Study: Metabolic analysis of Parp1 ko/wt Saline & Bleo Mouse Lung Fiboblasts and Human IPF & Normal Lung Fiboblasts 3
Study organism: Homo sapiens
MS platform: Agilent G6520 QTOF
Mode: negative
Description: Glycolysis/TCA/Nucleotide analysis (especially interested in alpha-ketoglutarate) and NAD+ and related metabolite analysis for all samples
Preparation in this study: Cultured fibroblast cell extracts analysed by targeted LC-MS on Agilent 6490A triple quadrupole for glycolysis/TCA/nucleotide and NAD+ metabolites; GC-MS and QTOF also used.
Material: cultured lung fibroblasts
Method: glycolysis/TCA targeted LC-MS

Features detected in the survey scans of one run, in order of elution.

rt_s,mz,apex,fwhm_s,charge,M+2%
1195,199.170,4.9e2,7,-,-
1196,257.925,8.5e2,7,-,-
1196,117.015,6.4e2,5,-,-
1196,188.956,4.9e2,7,-,-
1196,129.091,4.6e2,11,-,-
1196,276.928,4.5e2,6,-,-
1197,433.296,8.8e2,7,-,-
1197,376.913,8.5e2,11,-,-
1197,171.134,5.5e2,11,-,-
1197,743.067,5.2e2,9,-,-
1197,940.001,4.9e2,39,-,-
1197,198.956,4.8e2,8,-,-
1198,235.181,6.1e2,18,-,-
1198,228.941,5.4e2,6,-,-
1199,176.043,8.4e2,11,-,-
1199,1080.010,6.0e2,24,-,-
1199,377.988,4.9e2,8,-,-
1200,119.135,1.1e3,13,-,-
1200,394.922,9.6e2,13,-,-
1200,489.278,6.5e2,10,-,-
1200,332.913,6.0e2,11,-,-
1200,208.068,5.8e2,8,-,-
1200,331.916,4.9e2,20,-,-
1201,396.865,6.7e2,9,-,-
1202,227.941,8.5e2,22,-,-
1202,418.914,6.4e2,16,-,-
1202,329.918,5.8e2,8,-,-
1202,348.924,5.4e2,15,-,-
1203,382.896,6.9e2,14,-,-
1204,299.004,6.4e2,11,-,-
1205,1034.997,4.7e2,10,-,-
1206,241.217,6.3e2,31,-,-
1206,449.003,6.1e2,17,-,-
1206,134.043,5.2e2,10,-,-
1206,485.982,5.1e2,9,-,-
1206,382.901,4.8e2,9,-,-
1207,346.053,7.0e2,13,-,-
1207,158.926,4.6e2,20,-,-
1207,300.013,4.5e2,11,-,-
1208,483.979,1.0e3,17,-,-
1208,233.924,7.6e2,10,-,-
1209,983.997,1.0e3,22,-,-
1209,853.051,7.6e2,12,-,-
1209,176.046,7.0e2,11,-,-
1209,463.016,5.5e2,17,-,-
1210,581.963,1.0e3,18,-,-
1210,305.019,5.7e2,11,-,-
1211,581.970,9.3e2,11,-,-
1211,192.022,9.0e2,17,-,-
1211,152.937,5.2e2,10,-,-
1212,116.968,9.3e2,40,-,-
1212,366.936,5.9e2,9,-,-
1212,338.891,5.5e2,8,-,-
1213,115.076,7.0e2,23,-,-
1213,130.089,5.7e2,9,-,-
1213,417.088,5.5e2,11,-,-
1213,227.202,4.8e2,16,-,-
1213,273.884,4.8e2,9,-,-
1214,377.993,7.0e2,9,-,-
1214,300.019,4.9e2,13,-,-
1215,171.137,7.2e2,31,-,-
1215,209.936,6.7e2,6,-,-
1215,260.918,5.5e2,29,-,-
1218,335.901,6.1e2,23,-,-
1218,176.896,5.5e2,8,-,-
1219,134.894,1.1e3,41,-,-
1220,487.284,1.1e3,71,-,-
1220,299.002,5.6e2,5,-,-
1220,214.915,5.0e2,18,-,-
1220,195.904,4.8e2,10,-,-
1221,281.249,7.8e2,37,-,-
1222,249.035,1.0e3,26,-,-
1222,121.030,6.3e2,11,-,-
1222,380.904,5.8e2,23,-,-
1222,257.818,5.4e2,33,-,-
1223,287.912,8.6e2,23,-,-
1223,117.017,6.7e2,22,-,-
1223,313.905,6.4e2,20,-,-
1223,331.912,5.2e2,8,-,-
1224,241.218,5.3e2,19,-,-
1224,635.357,4.5e2,47,-,-
1225,130.086,5.0e2,20,-,-
1225,177.040,4.7e2,7,-,-
1226,152.935,5.2e2,17,-,-
1227,143.106,8.3e2,27,-,-
1227,211.933,5.9e2,19,-,-
1228,310.903,6.1e2,15,-,-
1228,235.177,5.4e2,25,-,-
1228,325.015,4.8e2,13,-,-
1229,198.954,4.9e2,23,-,-
1230,233.924,1.0e3,14,-,-
1230,364.886,6.6e2,34,-,-
1230,235.181,5.4e2,19,-,-
1230,331.920,5.0e2,15,-,-
1231,364.891,7.7e2,8,-,-
1231,313.909,7.5e2,13,-,-
1231,427.018,5.6e2,9,-,-
1231,129.090,4.8e2,11,-,-
1232,195.907,5.5e2,11,-,-
1232,173.076,4.5e2,30,-,-
1233,223.020,4.5e2,16,-,-
1234,380.911,5.8e2,7,-,-
1235,311.909,7.5e2,41,-,-
1235,196.904,6.3e2,12,-,-
1235,227.197,5.6e2,13,-,-
1235,377.993,5.6e2,25,-,-
1236,209.934,1.0e3,41,-,-
1236,155.946,9.3e2,27,-,-
1236,259.921,9.0e2,29,-,-
1236,260.916,7.3e2,14,-,-
1236,255.822,5.7e2,18,-,-
1236,253.214,5.0e2,15,-,-
1237,176.984,7.4e2,59,-,-
1237,329.920,5.6e2,39,-,-
1237,96.969,5.1e2,18,-,-
1238,487.283,1.1e3,37,-,-
1238,121.032,5.6e2,11,-,-
1238,211.931,5.6e2,6,-,-
1238,276.930,5.3e2,36,-,-
1238,400.910,5.2e2,5,-,-
1238,728.995,4.7e2,25,-,-
1239,157.124,8.3e2,5,-,-
1239,1063.020,6.8e2,102,-,-
1240,116.967,7.8e2,37,-,-
1240,693.973,5.9e2,23,-,-
1241,343.073,5.0e2,14,-,-
1241,229.010,4.7e2,16,-,-
1242,1007.998,6.5e2,30,-,-
1242,331.917,5.3e2,19,-,-
1243,398.954,7.4e2,9,-,-
1243,235.182,5.0e2,17,-,-
1243,350.856,4.8e2,24,-,-
1244,398.949,7.6e2,14,-,-
1244,281.247,6.0e2,24,-,-
1245,275.017,6.1e2,65,-,-
1246,157.122,9.9e2,21,-,-
1246,287.912,5.5e2,4,-,-
1246,116.927,5.4e2,9,-,-
1247,156.943,8.7e2,52,-,-
1247,337.897,7.3e2,73,-,-
1247,193.051,5.5e2,20,-,-
1247,192.023,4.7e2,8,-,-
1248,311.906,6.9e2,11,-,-
1248,198.955,5.0e2,25,-,-
1249,534.811,4.6e2,13,-,-
1250,249.037,1.0e3,29,-,-
1250,424.555,6.8e2,15,-,-
1250,195.904,6.0e2,40,-,-
1250,1034.994,4.8e2,11,-,-
1251,284.267,9.3e2,119,-,-
1251,415.042,6.3e2,8,-,-
1251,407.546,5.2e2,21,-,-
1251,299.005,5.2e2,8,-,-
1251,235.178,4.6e2,6,-,-
1252,444.019,5.4e2,6,-,-
1252,812.115,4.9e2,6,-,-
1252,352.857,4.7e2,7,-,-
1252,489.282,4.6e2,7,-,-
1253,984.010,1.0e3,18,-,-
1253,511.512,6.2e2,8,-,-
1253,792.104,5.4e2,15,-,-
1253,176.894,4.9e2,11,-,-
1254,852.081,9.1e2,12,-,-
1254,652.044,6.8e2,17,-,-
1255,176.981,6.1e2,20,-,-
1256,226.943,1.0e3,20,-,-
1256,673.059,6.8e2,18,-,-
1256,520.522,4.8e2,9,-,-
1256,519.996,4.5e2,9,-,-
1257,398.541,9.8e2,21,-,-
1257,511.516,7.7e2,17,-,-
1257,581.957,6.6e2,29,-,-
1257,978.979,6.5e2,24,-,-
1257,490.540,5.5e2,9,-,-
1257,909.054,5.4e2,79,-,-
1257,834.059,5.4e2,7,-,-
1258,472.525,1.1e3,18,2,-
1258,728.146,9.4e2,22,1,-
1258,176.045,8.4e2,30,-,-
1258,910.035,7.4e2,14,-,-
1258,1007.990,6.0e2,38,-,-
1259,304.918,7.4e2,9,-,-
1259,833.070,6.9e2,9,-,-
1259,171.137,6.6e2,25,-,-
1259,799.089,6.1e2,15,-,-
1259,463.998,5.9e2,13,-,-
1259,928.051,5.4e2,13,-,-
1259,758.056,4.6e2,8,-,-
1260,322.929,6.9e2,17,-,-
1260,156.946,5.1e2,11,-,-
1261,366.934,8.5e2,25,-,-
1261,760.074,7.2e2,20,-,-
1261,210.999,6.4e2,9,-,-
1261,852.074,5.3e2,8,-,-
1261,846.068,5.2e2,22,-,-
1261,851.077,4.7e2,6,-,-
1261,476.837,4.6e2,32,-,-
1262,226.939,7.2e2,8,-,-
1262,470.253,5.0e2,65,-,-
1262,792.110,4.5e2,7,-,-
1263,176.892,5.5e2,11,-,-
1263,578.814,4.8e2,16,-,-
1264,489.276,6.2e2,20,-,-
1264,241.217,6.0e2,52,-,-
1264,882.021,5.8e2,82,-,-
1265,288.948,7.4e2,7,-,-
1265,152.935,5.7e2,27,-,-
1265,581.965,5.1e2,10,-,-
1265,728.992,4.9e2,19,-,-
1266,746.089,1.1e3,28,-,-
1266,383.046,8.5e2,10,-,-
1266,397.865,5.2e2,39,-,-
1267,398.862,4.9e2,12,-,-
1267,320.025,4.8e2,11,-,-
1268,372.970,1.1e3,18,-,-
1269,196.902,5.9e2,16,-,-
1269,173.077,5.2e2,39,-,-
1269,313.905,4.7e2,11,-,-
1270,475.840,5.7e2,41,-,-
1270,352.854,4.5e2,21,-,-
1271,193.051,6.8e2,13,-,-
1271,372.546,6.2e2,8,-,-
1272,372.539,9.5e2,24,-,-
1272,121.033,5.6e2,9,-,-
1273,235.183,5.7e2,5,-,-
1274,287.911,7.1e2,11,-,-
1274,380.906,6.9e2,8,-,-
1274,208.070,6.8e2,28,-,-
1274,331.914,4.8e2,9,-,-
1275,311.910,8.4e2,9,-,-
1275,329.919,6.0e2,15,-,-
1276,281.247,6.4e2,48,-,-
1276,171.135,5.7e2,47,-,-
1276,350.860,4.9e2,10,-,-
1277,378.994,8.3e2,32,-,-
1277,281.246,6.6e2,16,-,-
1277,788.056,6.3e2,7,-,-
1277,439.875,4.7e2,8,-,-
1278,487.279,1.1e3,6,1,-
1278,134.044,9.9e2,13,-,-
1278,116.969,8.1e2,26,-,-
1278,693.971,6.0e2,16,-,-
1278,989.024,5.5e2,10,-,-
1278,983.283,4.9e2,10,-,-
1278,395.867,4.5e2,10,-,-
1279,383.041,8.5e2,8,-,-
1279,196.906,5.3e2,29,-,-
1279,130.087,5.1e2,9,-,-
1279,456.830,4.7e2,12,-,-
1280,186.974,6.5e2,11,-,-
1280,198.955,5.4e2,23,-,-
1280,433.297,5.1e2,14,-,-
1281,314.907,1.1e3,23,-,-
1281,299.003,6.3e2,20,-,-
1281,212.930,4.5e2,12,-,-
1282,378.988,1.1e3,24,-,-
1282,372.969,9.1e2,19,-,-
1282,313.909,6.9e2,11,-,-
1282,176.981,6.2e2,15,-,-
1282,398.861,5.4e2,18,-,-
1283,1080.005,7.3e2,23,-,-
1283,882.023,5.8e2,8,-,-
1284,255.822,6.2e2,20,-,-
1284,534.811,5.0e2,11,-,-
1285,259.919,1.0e3,41,-,-
1285,276.934,6.6e2,10,-,-
1285,121.029,5.7e2,7,-,-
1285,294.994,5.4e2,18,-,-
1288,143.107,1.1e3,8,-,-
1288,978.978,6.9e2,29,-,-
1288,489.280,6.7e2,21,-,-
1288,1005.975,5.7e2,22,-,-
1288,209.068,4.5e2,22,-,-
1290,487.284,1.1e3,66,-,-
1290,982.313,5.9e2,7,-,-
1290,534.803,5.5e2,8,-,-
1290,219.843,5.3e2,6,-,-
1291,176.044,8.8e2,43,-,-
1291,503.272,4.9e2,21,-,-
1291,192.958,4.7e2,25,-,-
1292,380.902,8.1e2,18,-,-
1292,287.912,7.4e2,12,-,-
1292,134.895,6.2e2,41,-,-
1292,198.953,5.8e2,12,-,-
1293,311.907,9.6e2,22,-,-
1293,310.904,7.0e2,7,-,-
1293,260.917,6.5e2,28,-,-
1294,249.036,1.1e3,52,-,-
1294,257.818,5.2e2,13,-,-
1294,989.016,4.6e2,10,-,-
1295,196.903,5.4e2,19,-,-
1295,227.201,5.3e2,15,-,-
1295,263.057,4.6e2,9,-,-
1296,984.001,1.1e3,35,-,-
1296,156.943,9.5e2,17,-,-
1296,364.888,7.0e2,35,-,-
1296,235.180,6.1e2,41,-,-
1296,186.976,5.4e2,7,-,-
1296,1034.994,5.0e2,12,-,-
1296,882.027,4.8e2,19,-,-
1297,329.923,6.3e2,26,-,-
1297,214.916,4.8e2,16,-,-
1297,882.015,4.8e2,20,-,-
1298,119.135,1.1e3,83,-,-
1298,209.935,9.9e2,6,-,-
1298,755.982,9.0e2,49,-,-
1298,335.900,8.9e2,27,-,-
1298,211.929,4.8e2,48,-,-
1298,379.905,4.6e2,6,-,-
1299,241.215,6.3e2,9,-,-
1299,534.812,5.0e2,5,-,-
1300,285.100,9.7e2,33,-,-
1300,310.900,6.9e2,22,-,-
1300,488.286,4.5e2,21,-,-
1301,284.267,7.3e2,27,-,-
1302,378.989,9.1e2,25,-,-
1302,313.904,7.8e2,9,-,-
1302,489.287,5.0e2,9,-,-
1303,299.002,5.2e2,18,-,-
1304,209.932,1.0e3,4,-,-
1304,260.921,7.5e2,19,-,-
1304,534.807,6.7e2,45,-,-
1304,958.240,6.1e2,10,-,-
1305,212.933,5.4e2,9,-,-
1305,121.031,5.3e2,10,-,-
1306,134.045,5.4e2,15,-,-
1307,152.935,5.5e2,49,-,-
1307,176.898,5.0e2,8,-,-
1308,338.896,8.8e2,49,-,-
1308,274.881,5.8e2,24,-,-
1308,475.845,5.5e2,7,-,-
1308,456.828,4.7e2,9,-,-
1309,184.986,9.2e2,22,-,-
1309,193.055,7.8e2,11,-,-
1309,1005.964,7.7e2,35,-,-
1309,397.863,6.6e2,23,-,-
1309,294.992,6.5e2,28,-,-
1309,448.000,6.1e2,22,-,-
1309,176.984,5.6e2,13,-,-
1309,638.023,4.7e2,15,-,-
1310,587.972,7.4e2,8,-,-
1310,534.812,6.5e2,11,-,-
1310,285.095,6.2e2,7,-,-
1310,275.019,4.8e2,22,-,-
1312,158.925,6.4e2,15,-,-
1312,395.868,5.5e2,16,-,-
1313,156.947,8.1e2,9,-,-
1313,503.277,5.6e2,9,-,-
1314,195.903,5.6e2,10,-,-
1314,528.961,5.4e2,17,-,-
1315,543.943,5.4e2,12,-,-
1316,440.870,9.1e2,52,-,-
1316,565.946,7.8e2,17,-,-
1316,398.862,6.3e2,16,-,-
1316,299.002,4.9e2,10,-,-
1316,989.016,4.6e2,12,-,-
1317,155.946,1.1e3,100,-,-
1317,403.555,6.2e2,11,-,-
1317,301.012,6.0e2,25,-,-
1317,281.249,5.9e2,7,-,-
1317,195.906,5.6e2,15,-,-
1317,473.847,5.0e2,15,-,-
1318,134.894,7.2e2,15,-,-
1318,209.066,4.5e2,19,-,-
1319,197.040,1.1e3,9,-,-
1319,241.216,4.8e2,20,-,-
1320,116.967,1.0e3,46,-,-
1320,171.096,5.2e2,10,-,-
1321,260.918,7.9e2,18,-,-
1321,958.231,6.2e2,8,-,-
1322,259.918,1.1e3,12,-,-
1322,372.967,7.1e2,24,-,-
1322,310.902,6.4e2,16,-,-
1322,208.070,6.2e2,30,-,-
1322,173.076,5.2e2,6,-,-
1323,984.010,1.1e3,8,-,-
1323,287.908,6.5e2,14,-,-
1323,1005.975,6.1e2,16,-,-
1323,352.854,5.1e2,9,-,-
1323,255.820,4.8e2,7,-,-
1326,276.932,1.1e3,61,-,-
1326,882.022,6.0e2,37,-,-
1326,909.058,4.6e2,12,-,-
1326,306.079,4.5e2,8,-,-
1327,329.921,6.8e2,19,-,-
1327,211.932,4.9e2,5,-,-
1327,299.005,4.7e2,11,-,-
1328,176.043,8.1e2,24,-,-
1328,313.904,6.1e2,6,-,-
1328,176.983,5.5e2,9,-,-
1329,115.075,8.6e2,15,-,-
1329,230.914,4.5e2,18,-,-
1330,311.908,9.6e2,27,-,-
1330,983.994,9.2e2,11,-,-
1330,257.820,5.1e2,20,-,-
1331,313.908,9.8e2,52,-,-
1331,249.034,9.7e2,31,-,-
1331,380.904,8.1e2,42,-,-
1331,156.944,7.8e2,13,-,-
1331,518.848,7.6e2,31,-,-
